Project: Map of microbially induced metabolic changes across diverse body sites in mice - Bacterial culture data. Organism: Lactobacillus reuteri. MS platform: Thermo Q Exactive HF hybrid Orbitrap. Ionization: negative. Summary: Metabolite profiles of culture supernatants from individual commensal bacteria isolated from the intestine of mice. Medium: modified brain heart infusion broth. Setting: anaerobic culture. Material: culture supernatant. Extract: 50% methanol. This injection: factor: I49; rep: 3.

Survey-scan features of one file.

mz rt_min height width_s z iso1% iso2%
412.052 0.03 1.1e4 5 - - -
100.926 0.05 1.2e4 2 - - -
100.926 0.10 1.6e4 5 - - -
100.953 0.12 1.2e4 3 - - -
100.914 0.14 1.9e4 12 - - -
100.926 0.15 1.1e4 3 - - -
100.926 0.17 1.6e4 4 - - -
118.004 0.17 1.2e4 20 - - -
115.897 0.21 1.6e4 12 - - -
100.926 0.22 1.4e4 2 - - -
100.926 0.27 1.2e4 6 - - -
100.914 0.29 1.7e4 12 - - -
100.926 0.30 1.8e4 5 - - -
83.025 0.33 5.2e4 6 - - -
117.928 0.33 1.6e4 21 - - -
100.914 0.38 1.8e4 6 - - -
100.926 0.40 1.7e4 3 - - -
100.926 0.44 1.7e4 5 - - -
115.944 0.44 1.5e4 18 - - -
115.897 0.45 1.7e4 11 - - -
239.058 0.49 4.9e4 2 - - -
374.243 0.49 2.3e4 2 - - -
297.732 0.52 4.1e4 29 1 14 44
239.128 0.52 3.2e4 3 - - -
166.053 0.53 3.6e4 13 - - -
295.735 0.53 3.3e4 28 1 13 -
297.046 0.54 3.7e4 5 - - -
167.836 0.55 7.3e4 3 - - -
169.833 0.55 7.3e4 3 - - -
180.066 0.55 3.4e4 3 1 11 -
311.221 0.55 2.9e4 2 - - -
171.831 0.55 2.6e4 3 - - -
137.024 0.55 2.6e4 2 - - -
169.834 0.55 2.2e4 3 - - -
171.830 0.55 1.9e4 4 - - -
136.862 0.55 1.3e4 12 - - -
173.925 0.57 9.9e4 8 - - -
500.782 0.57 6.9e4 4 - - -
100.914 0.57 3.6e4 4 - - -
163.897 0.57 3.2e4 5 - - -
134.864 0.57 3.1e4 6 - - -
164.071 0.57 2.8e4 5 - - -
115.897 0.57 2.6e4 6 - - -
212.936 0.57 2.3e4 5 - - -
119.907 0.57 2.0e4 4 - - -
299.160 0.57 1.6e4 2 - - -
157.011 0.58 9.2e4 4 - - -
100.926 0.58 9.2e4 4 1 5 -
128.959 0.58 8.8e4 5 - - -
90.933 0.58 7.4e4 3 - - -
194.923 0.58 7.4e4 3 - - -
131.071 0.58 7.2e4 3 - - -
138.019 0.58 5.2e4 3 - - -
201.957 0.58 5.0e4 4 - - -
235.925 0.58 5.0e4 4 - - -
330.103 0.58 4.5e4 4 - - -
431.182 0.58 4.1e4 3 - - -
102.948 0.58 4.0e4 4 - - -
97.931 0.58 3.8e4 5 - - -
84.009 0.58 3.7e4 4 - - -
145.931 0.58 3.5e4 4 - - -
189.920 0.58 3.5e4 5 - - -
101.941 0.58 3.4e4 5 - - -
188.949 0.58 3.4e4 4 - - -
543.779 0.58 3.4e4 4 - - -
84.990 0.58 3.1e4 4 - - -
139.944 0.58 3.1e4 4 - - -
260.915 0.58 2.9e4 2 - - -
243.967 0.58 2.9e4 3 - - -
158.081 0.58 2.8e4 6 - - -
502.778 0.58 2.7e4 3 - - -
92.929 0.58 2.7e4 2 - - -
87.008 0.58 2.5e4 5 - - -
111.020 0.58 2.4e4 5 - - -
184.934 0.58 2.4e4 4 - - -
136.051 0.58 2.1e4 9 - - -
202.907 0.58 1.9e4 10 - - -
258.914 0.58 1.8e4 4 - - -
101.924 0.58 1.8e4 5 - - -
498.782 0.58 1.8e4 4 - - -
136.894 0.58 1.7e4 3 - - -
83.930 0.58 1.6e4 5 - - -
299.918 0.58 1.5e4 5 - - -
270.941 0.58 1.5e4 5 - - -
180.972 0.58 1.5e4 4 - - -
188.932 0.58 1.4e4 5 - - -
142.050 0.58 1.3e4 5 - - -
179.891 0.58 1.2e4 5 - - -
159.065 0.58 1.1e4 3 - - -
109.040 0.58 1.1e4 10 - - -
68.014 0.59 9.1e4 34 - - -
102.956 0.59 4.1e4 5 - - -
137.035 0.59 2.4e4 15 - - -
116.035 0.59 2.1e4 5 - - -
144.066 0.59 1.7e4 5 - - -
180.899 0.59 1.6e4 5 - - -
117.019 0.59 1.4e4 7 - - -
248.843 0.59 1.3e4 5 - - -
104.953 0.59 1.2e4 5 - - -
254.878 0.59 1.1e4 6 - - -
217.864 0.59 1.1e4 5 - - -
207.836 0.60 7.8e4 6 - - -
205.839 0.60 7.3e4 6 - - -
246.846 0.60 4.7e4 5 - - -
244.849 0.60 4.7e4 5 - - -
209.833 0.60 2.2e4 5 - - -
125.873 0.60 2.0e4 10 - - -
215.867 0.60 1.8e4 6 - - -
127.870 0.60 1.4e4 6 - - -
92.928 0.60 1.3e4 5 - - -
100.926 0.62 3.9e4 4 - - -
271.833 0.62 1.7e4 5 - - -
297.732 0.63 6.5e4 5 1 12 44
295.735 0.63 4.8e4 5 1 14 -
141.001 0.63 2.3e4 7 - - -
269.836 0.63 1.6e4 6 - - -
291.784 0.64 2.2e4 7 1 18 101
156.012 0.64 2.1e4 5 - - -
230.868 0.65 2.6e4 8 - - -
131.944 0.65 2.1e4 8 - - -
298.855 0.65 1.6e4 3 - - -
169.834 0.65 1.4e4 7 - - -
180.102 0.67 7.7e4 2 - - -
166.050 0.67 6.6e4 5 1 7 -
123.008 0.67 3.4e4 3 - - -
159.011 0.67 2.4e4 3 - - -
112.040 0.67 1.3e4 4 - - -
141.019 0.68 6.2e4 3 - - -
131.071 0.68 4.0e4 4 - - -
228.123 0.68 3.2e4 3 - - -
242.139 0.68 2.9e4 4 - - -
138.019 0.68 2.4e4 4 - - -
159.065 0.68 1.2e4 3 - - -
200.092 0.69 9.1e4 3 - - -
135.894 0.69 7.6e4 5 - - -
152.035 0.69 6.7e4 3 - - -
192.928 0.69 6.1e4 3 - - -
157.011 0.69 5.7e4 3 - - -
195.113 0.69 5.6e4 6 1 10 -
146.923 0.69 5.1e4 3 1 5 36
100.926 0.69 4.7e4 4 - - -
84.009 0.69 4.3e4 3 - - -
110.035 0.69 4.3e4 4 - - -
139.944 0.69 3.7e4 3 - - -
102.956 0.69 3.6e4 4 - - -
200.128 0.69 3.0e4 4 - - -
132.900 0.69 2.7e4 5 - - -
184.934 0.69 2.5e4 3 - - -
84.990 0.69 2.4e4 3 - - -
101.941 0.69 2.2e4 4 - - -
137.891 0.69 2.0e4 4 - - -
156.102 0.69 1.9e4 3 - - -
180.066 0.69 1.8e4 4 - - -
90.933 0.69 1.7e4 2 - - -
194.923 0.69 1.7e4 2 - - -
214.086 0.69 1.5e4 2 - - -
138.055 0.69 1.4e4 4 - - -
150.889 0.69 1.3e4 3 - - -
180.972 0.69 1.2e4 3 - - -
181.939 0.69 1.2e4 2 - - -
92.928 0.69 1.1e4 3 - - -
169.863 0.69 1.1e4 4 - - -
201.801 0.70 9.7e4 9 - - -
187.097 0.70 9.3e4 3 - - -
182.988 0.70 9.2e4 3 - - -
329.232 0.70 7.1e4 4 1 21 -
313.835 0.70 6.5e4 7 1 10 -
174.055 0.70 5.0e4 2 - - -
213.888 0.70 4.8e4 9 - - -
193.815 0.70 4.3e4 10 - - -
300.937 0.70 4.1e4 4 - - -
229.097 0.70 3.8e4 3 - - -
213.069 0.70 3.8e4 2 - - -
145.050 0.70 3.7e4 3 - - -
146.927 0.70 3.0e4 4 - - -
170.045 0.70 3.0e4 3 - - -
215.885 0.70 2.8e4 10 - - -
160.841 0.70 2.5e4 10 - - -
181.097 0.70 2.5e4 2 - - -
128.928 0.70 2.4e4 4 - - -
255.821 0.70 1.9e4 4 - - -
162.838 0.70 1.9e4 11 - - -
191.019 0.70 1.8e4 4 - - -
228.993 0.70 1.8e4 4 - - -
330.103 0.70 1.8e4 4 - - -
212.910 0.70 1.7e4 4 - - -
233.048 0.70 1.5e4 2 - - -
202.881 0.70 1.5e4 4 - - -
225.112 0.70 1.3e4 2 - - -
327.216 0.70 1.2e4 3 - - -
109.999 0.71 1.0e5 4 - - -
153.868 0.71 6.9e4 9 - - -
107.956 0.71 6.9e4 4 - - -
155.865 0.71 4.5e4 5 - - -
100.952 0.71 4.5e4 4 - - -
253.793 0.71 4.3e4 4 - - -
100.914 0.71 3.5e4 6 - - -
139.001 0.71 3.1e4 3 - - -
141.020 0.71 3.0e4 3 - - -
115.943 0.71 2.7e4 6 - - -
100.926 0.71 2.4e4 4 - - -
353.717 0.71 2.1e4 5 - - -
280.951 0.71 1.9e4 2 - - -
144.955 0.71 1.7e4 5 - - -
257.818 0.71 1.4e4 4 - - -
269.787 0.71 1.3e4 4 - - -
263.771 0.71 1.2e4 8 - - -
235.819 0.73 9.6e4 4 - - -
198.863 0.73 8.3e4 4 - - -
194.905 0.73 7.8e4 4 - - -
245.848 0.73 6.0e4 4 1 6 -
273.901 0.73 5.7e4 4 - - -
202.856 0.73 4.7e4 4 - - -
199.850 0.73 4.5e4 12 - - -
100.952 0.73 4.1e4 4 1 12 -
232.824 0.73 3.9e4 4 - - -
255.790 0.73 3.2e4 4 - - -
334.744 0.73 3.1e4 3 - - -
237.816 0.73 3.0e4 4 - - -
121.004 0.73 2.9e4 5 - - -
242.853 0.73 2.7e4 4 - - -
193.929 0.73 2.6e4 2 - - -
307.879 0.73 2.2e4 4 - - -
141.923 0.73 1.8e4 5 - - -
205.885 0.73 1.7e4 3 - - -
300.783 0.73 1.7e4 4 1 33 -
219.832 0.73 1.6e4 6 - - -
218.816 0.73 1.5e4 4 - - -
220.813 0.73 1.3e4 5 - - -
290.852 0.73 1.3e4 4 - - -
218.824 0.73 1.3e4 4 - - -
355.714 0.73 1.1e4 3 - - -
187.941 0.74 1.1e5 8 1 2 3
157.900 0.74 1.1e5 5 - - -
114.934 0.74 1.0e5 7 - - -
94.004 0.74 7.9e4 7 - - -
399.700 0.74 4.9e4 5 1 5 16
232.931 0.74 4.4e4 8 1 14 -
205.914 0.74 3.4e4 3 - - -
100.945 0.74 2.9e4 2 - - -
229.936 0.74 2.6e4 7 - - -
176.874 0.74 2.5e4 4 - - -
230.868 0.74 2.3e4 7 - - -
180.890 0.74 1.8e4 3 - - -
106.986 0.74 1.4e4 3 - - -
169.904 0.74 1.4e4 3 - - -
158.900 0.74 1.2e4 5 - - -
331.855 0.74 1.1e4 5 - - -
397.705 0.74 1.1e4 5 - - -
257.855 0.74 1.1e4 6 - - -
415.695 0.74 1.1e4 5 - - -
118.926 0.75 5.1e4 7 - - -
416.702 0.75 3.3e4 5 - - -
400.700 0.75 2.2e4 5 - - -
417.702 0.75 1.8e4 5 - - -
328.777 0.75 1.3e4 5 - - -
186.924 0.76 2.4e4 4 - - -
140.931 0.76 1.6e4 4 - - -
316.777 0.78 6.5e4 5 1 32 7
226.829 0.78 5.5e4 5 - - -
314.783 0.78 1.1e4 5 - - -
284.840 0.78 1.1e4 6 1 20 -
183.897 0.79 8.0e4 4 - - -
275.832 0.79 6.4e4 5 - - -
217.853 0.79 3.9e4 6 1 7 -
185.895 0.79 3.1e4 4 - - -
137.904 0.79 2.9e4 4 - - -
277.830 0.79 2.6e4 5 - - -
273.977 0.79 2.5e4 3 - - -
299.775 0.79 2.5e4 6 - - -
185.894 0.79 1.9e4 4 - - -
214.858 0.79 1.7e4 5 - - -
57.975 0.79 1.6e4 6 - - -
159.868 0.79 1.4e4 3 - - -
231.088 0.79 1.3e4 5 - - -
256.845 0.79 1.2e4 5 - - -
178.880 0.80 7.2e4 4 - - -
206.903 0.80 2.5e4 4 - - -
231.032 0.80 2.0e4 3 - - -
294.830 0.80 1.8e4 9 1 28 -
161.913 0.80 1.8e4 5 - - -
235.895 0.80 1.2e4 5 - - -
344.813 0.80 1.2e4 3 - - -
277.020 0.80 1.1e4 3 - - -
244.003 0.81 1.1e5 3 - - -
224.802 0.81 8.8e4 5 - - -
108.935 0.81 8.3e4 5 - - -
61.988 0.81 8.1e4 7 - - -
318.736 0.81 5.9e4 9 - - -
157.872 0.81 5.4e4 4 - - -
249.807 0.81 5.1e4 4 - - -
138.019 0.81 4.6e4 3 - - -
151.947 0.81 3.7e4 4 - - -
121.913 0.81 3.7e4 2 - - -
110.933 0.81 3.5e4 5 - - -
157.870 0.81 3.5e4 4 - - -
226.801 0.81 3.2e4 4 - - -
180.878 0.81 3.1e4 5 - - -
215.001 0.81 3.0e4 4 - - -
129.936 0.81 2.5e4 8 - - -
234.831 0.81 2.4e4 2 - - -
190.842 0.81 2.2e4 5 - - -
93.009 0.81 2.1e4 5 - - -
152.925 0.81 2.0e4 4 - - -
98.906 0.81 1.8e4 3 - - -
123.911 0.81 1.8e4 2 - - -
159.869 0.81 1.7e4 2 - - -
226.799 0.81 1.7e4 5 - - -
228.798 0.81 1.2e4 4 - - -
236.829 0.81 1.2e4 2 - - -
217.017 0.83 7.9e4 3 - - -
315.770 0.83 2.6e4 4 - - -
293.174 0.83 1.2e4 2 - - -
131.071 0.84 7.3e4 3 - - -
189.920 0.84 6.6e4 3 - - -
100.926 0.84 6.6e4 4 - - -
468.999 0.84 6.1e4 2 - - -
127.039 0.84 5.7e4 2 - - -
299.160 0.84 4.4e4 2 - - -
101.941 0.84 3.5e4 4 - - -
125.035 0.84 3.1e4 5 - - -
187.097 0.84 3.0e4 3 - - -
97.931 0.84 2.9e4 11 - - -
145.931 0.84 2.3e4 4 - - -
313.175 0.84 2.2e4 2 - - -
136.051 0.84 1.8e4 5 - - -
118.924 0.84 1.6e4 13 - - -
101.924 0.84 1.4e4 10 - - -
83.930 0.84 1.4e4 4 - - -
160.918 0.84 1.4e4 4 - - -
106.041 0.84 1.3e4 5 - - -
179.891 0.84 1.1e4 6 - - -
178.050 0.84 1.1e4 6 - - -
83.025 0.85 6.2e4 5 - - -
138.055 0.85 5.8e4 3 - - -
117.055 0.85 5.0e4 3 - - -
214.107 0.85 2.7e4 2 - - -
124.040 0.85 2.3e4 4 - - -
208.097 0.85 2.1e4 3 - - -
127.022 0.85 1.5e4 3 - - -
173.081 0.85 1.3e4 5 - - -
145.050 0.87 9.0e4 5 - - -
125.024 0.87 6.8e4 3 - - -
140.035 0.87 5.6e4 7 - - -
329.232 0.87 5.3e4 8 1 18 -
110.024 0.87 4.1e4 5 - - -
162.055 0.87 3.1e4 6 - - -
235.819 0.88 3.4e4 4 - - -
122.024 0.88 2.6e4 4 - - -
100.926 0.88 2.6e4 4 - - -
310.840 0.88 2.0e4 11 1 16 -
334.744 0.88 1.1e4 3 - - -
237.816 0.88 1.1e4 5 - - -
454.983 0.89 4.1e4 3 - - -
110.035 0.89 2.0e4 11 - - -
184.061 0.89 1.5e4 7 - - -
214.086 0.90 3.0e4 4 - - -
289.972 0.90 2.2e4 5 - - -
279.943 0.90 1.9e4 4 - - -
225.112 0.90 1.8e4 3 - - -
153.030 0.90 1.1e4 6 - - -
109.029 0.92 1.0e5 3 - - -
345.079 0.92 3.6e4 3 - - -
323.097 0.92 3.3e4 3 - - -
187.097 0.92 3.2e4 3 - - -
153.019 0.92 3.1e4 3 - - -
321.885 0.92 2.6e4 3 - - -
323.882 0.92 2.6e4 2 - - -
100.914 0.92 2.5e4 7 - - -
114.019 0.92 2.5e4 2 - - -
245.006 0.92 2.3e4 3 - - -
115.897 0.92 2.2e4 12 - - -
305.967 0.92 2.2e4 3 - - -
328.957 0.92 1.9e4 4 - - -
261.970 0.92 1.6e4 3 - - -
219.003 0.92 1.6e4 3 - - -
261.977 0.92 1.5e4 3 - - -
100.926 0.93 4.2e4 6 - - -
84.009 0.93 3.4e4 9 - - -
300.017 0.93 2.0e4 3 - - -
146.927 0.93 1.9e4 3 - - -
157.967 0.93 1.9e4 4 - - -
183.933 0.94 9.4e4 10 - - -
190.928 0.94 9.2e4 11 1 3 -
146.938 0.94 7.1e4 11 - - -
128.035 0.94 6.6e4 6 - - -
128.959 0.94 4.9e4 6 - - -
202.964 0.94 4.0e4 4 - - -
171.027 0.94 3.6e4 3 - - -
197.045 0.94 3.3e4 4 - - -
309.144 0.94 2.5e4 5 1 17 -
268.079 0.94 2.4e4 3 - - -
185.962 0.94 2.2e4 5 - - -
87.008 0.94 1.7e4 13 - - -
139.944 0.94 1.5e4 10 - - -
235.925 0.94 1.4e4 11 - - -
144.955 0.94 1.2e4 12 - - -
283.074 0.94 1.2e4 3 - - -
246.846 0.94 1.2e4 9 - - -
243.967 0.94 1.2e4 8 - - -
